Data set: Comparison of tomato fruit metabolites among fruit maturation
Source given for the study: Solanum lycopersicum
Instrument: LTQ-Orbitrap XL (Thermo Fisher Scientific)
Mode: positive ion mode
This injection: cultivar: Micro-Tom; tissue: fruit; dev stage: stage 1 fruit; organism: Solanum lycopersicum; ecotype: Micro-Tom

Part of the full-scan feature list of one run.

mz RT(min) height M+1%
725.347 18.20 9.5e4 61
237.112 18.22 2.3e5 15
465.103 18.22 1.1e5 21
304.248 18.22 7.2e4 -
552.207 18.22 6.8e4 35
219.102 18.25 3.6e5 18
523.217 18.25 1.3e5 30
540.244 18.25 1.2e5 27
570.254 18.25 5.9e4 30
848.224 18.25 4.2e4 35
506.202 18.37 2.5e5 28
198.097 18.37 7.5e4 -
130.050 18.39 3.6e5 -
320.186 18.39 9.9e4 19
517.275 18.39 7.6e4 30
500.249 18.39 4.1e4 -
270.097 18.39 3.8e4 -
916.490 18.47 5.4e4 42
934.501 18.50 9.4e4 50
178.086 18.53 6.0e4 -
235.176 18.53 5.7e4 -
442.180 18.53 4.4e4 76
457.155 18.56 4.3e5 19
652.405 18.56 4.1e5 34
1270.607 18.56 3.3e5 65
325.113 18.56 2.5e5 10
662.262 18.56 1.1e5 100
554.780 18.56 9.9e4 70
444.270 18.56 7.8e4 -
635.807 18.56 7.1e4 87
976.511 18.56 6.9e4 47
677.783 18.56 4.5e4 61
840.423 18.56 4.3e4 -
487.166 18.56 4.0e4 -
619.208 18.56 3.9e4 -
657.789 18.59 7.9e4 83
459.186 18.59 7.7e4 -
646.798 18.59 4.9e4 -
610.395 18.62 1.9e5 35
542.288 18.62 1.8e5 61
344.149 18.62 9.9e4 -
586.249 18.62 5.8e4 -
235.185 18.62 5.2e4 -
540.207 18.62 4.8e4 -
371.206 18.66 1.8e5 21
1066.543 18.66 1.1e5 48
209.154 18.66 8.3e4 -
556.304 18.66 5.2e4 36
472.175 18.72 1.0e5 29
388.233 18.72 4.6e4 -
436.218 18.77 2.2e5 21
698.302 18.77 1.8e5 35
383.170 18.77 5.8e4 -
401.180 18.77 5.3e4 -
365.159 18.77 4.3e4 -
569.186 18.77 3.9e4 -
632.320 18.80 1.1e5 55
440.191 18.80 8.3e4 25
135.117 18.80 4.4e4 -
790.458 18.80 4.1e4 -
305.105 18.83 6.6e4 -
712.281 18.85 7.2e4 45
729.308 18.85 4.3e4 36
476.213 18.88 3.2e5 21
934.501 18.91 7.7e4 62
818.914 18.96 1.4e5 17
1180.943 18.96 4.5e4 -
1180.690 18.99 4.2e4 -
1180.565 19.04 5.2e4 -
517.275 19.07 1.6e5 25
320.186 19.07 1.2e5 20
500.249 19.07 6.4e4 -
1180.440 19.07 4.3e4 -
198.637 19.12 4.3e4 -
113.964 19.12 4.3e4 -
342.227 19.12 4.1e4 -
594.400 19.15 3.9e5 35
468.270 19.15 2.4e5 53
432.347 19.15 1.5e5 25
432.698 19.15 9.3e4 37
819.415 19.15 7.2e4 27
102.056 19.15 6.5e4 -
756.453 19.15 4.1e4 -
325.113 19.18 1.5e5 15
273.076 19.18 3.9e4 -
598.249 19.20 1.6e5 34
435.128 19.20 8.2e4 -
401.159 19.23 4.1e4 -
266.123 19.26 4.0e4 -
238.191 19.31 2.8e5 14
149.646 19.31 1.1e5 -
660.250 19.34 9.2e4 26
829.413 19.34 5.0e4 81
568.239 19.34 4.7e4 -
198.633 19.34 4.6e4 39
1189.325 19.44 6.1e4 60
325.046 19.44 4.8e4 -
433.113 19.44 4.1e4 -
538.228 19.47 3.9e5 28
449.108 19.47 3.7e5 22
503.191 19.47 3.3e5 29
1006.329 19.47 6.4e4 -
325.143 19.47 6.3e4 26
341.138 19.47 5.5e4 -
317.060 19.47 5.4e4 -
617.148 19.47 5.4e4 34
639.130 19.47 5.3e4 -
323.128 19.47 4.1e4 -
649.085 19.47 3.9e4 -
1006.472 19.50 5.3e4 -
302.232 19.52 6.1e4 -
444.751 19.55 5.0e4 55
295.102 19.60 2.6e5 14
457.155 19.60 2.1e5 19
432.347 19.60 1.9e5 28
548.307 19.60 9.8e4 60
1006.043 19.60 7.6e4 -
1006.615 19.60 4.9e4 -
525.778 19.60 4.0e4 44
325.113 19.63 1.3e5 12
459.186 19.66 2.9e5 22
610.395 19.66 9.9e4 33
476.213 19.66 7.1e4 -
541.299 19.66 6.0e4 -
1005.899 19.66 5.3e4 -
1066.543 19.66 5.2e4 67
193.122 19.66 3.9e4 -
644.320 19.69 2.8e5 65
814.459 19.69 2.0e5 40
542.288 19.69 9.8e4 46
652.406 19.69 4.2e4 -
1006.185 19.74 8.9e4 -
499.123 19.77 1.8e5 27
184.667 19.77 4.7e4 -
551.294 19.77 4.0e4 59
517.134 19.80 6.8e4 -
840.422 19.80 4.4e4 45
450.306 19.83 1.3e5 21
445.237 19.83 5.1e4 -
712.281 19.91 1.9e5 35
625.176 19.91 1.5e5 26
388.175 19.91 5.4e4 -
841.351 19.97 1.1e5 48
601.213 19.97 4.9e4 -
432.347 20.02 9.4e4 37
556.286 20.05 3.7e5 60
695.292 20.05 1.5e5 33
404.191 20.05 1.0e5 26
570.301 20.05 7.4e4 64
225.112 20.05 5.5e4 -
677.282 20.05 5.3e4 54
711.287 20.05 4.9e4 -
387.165 20.05 4.8e4 -
1094.538 20.08 9.4e4 48
898.480 20.08 9.3e4 43
520.239 20.08 8.3e4 25
466.746 20.08 5.7e4 49
235.185 20.08 4.1e4 -
235.176 20.11 4.9e4 -
449.108 20.11 3.8e4 -
127.039 20.14 3.8e5 -
811.919 20.14 8.3e4 -
311.001 20.14 5.4e4 -
198.633 20.14 3.9e4 -
296.270 20.16 2.0e5 17
146.165 20.16 3.8e4 -
1048.533 20.19 5.0e4 48
151.112 20.19 4.3e4 -
350.217 20.19 4.2e4 -
188.165 20.19 4.1e4 -
818.412 20.22 1.7e5 -
392.228 20.22 4.2e4 -
282.218 20.28 3.3e5 17
976.511 20.31 4.2e5 47
513.197 20.31 6.9e4 -
650.390 20.31 5.7e4 42
416.195 20.31 4.1e4 -
1432.660 20.34 7.6e4 67
534.292 20.34 6.2e4 -
643.312 20.37 2.9e5 59
812.443 20.37 2.0e5 37
815.462 20.37 9.7e4 20
1268.591 20.37 4.5e4 -
295.102 20.40 2.3e5 -
457.155 20.40 2.1e5 -
1048.532 20.43 4.5e4 40
533.283 20.46 3.1e5 52
592.384 20.46 3.1e5 34
652.405 20.46 2.9e5 41
563.294 20.46 2.9e5 69
1108.554 20.46 1.0e5 53
490.352 20.46 6.0e4 -
550.228 20.46 5.5e4 -
430.331 20.46 5.0e4 -
388.175 20.49 1.0e5 20
567.255 20.49 4.2e4 -
659.325 20.51 1.5e5 78
549.296 20.54 7.9e4 60
496.239 20.57 6.1e4 22
918.506 20.60 3.4e5 47
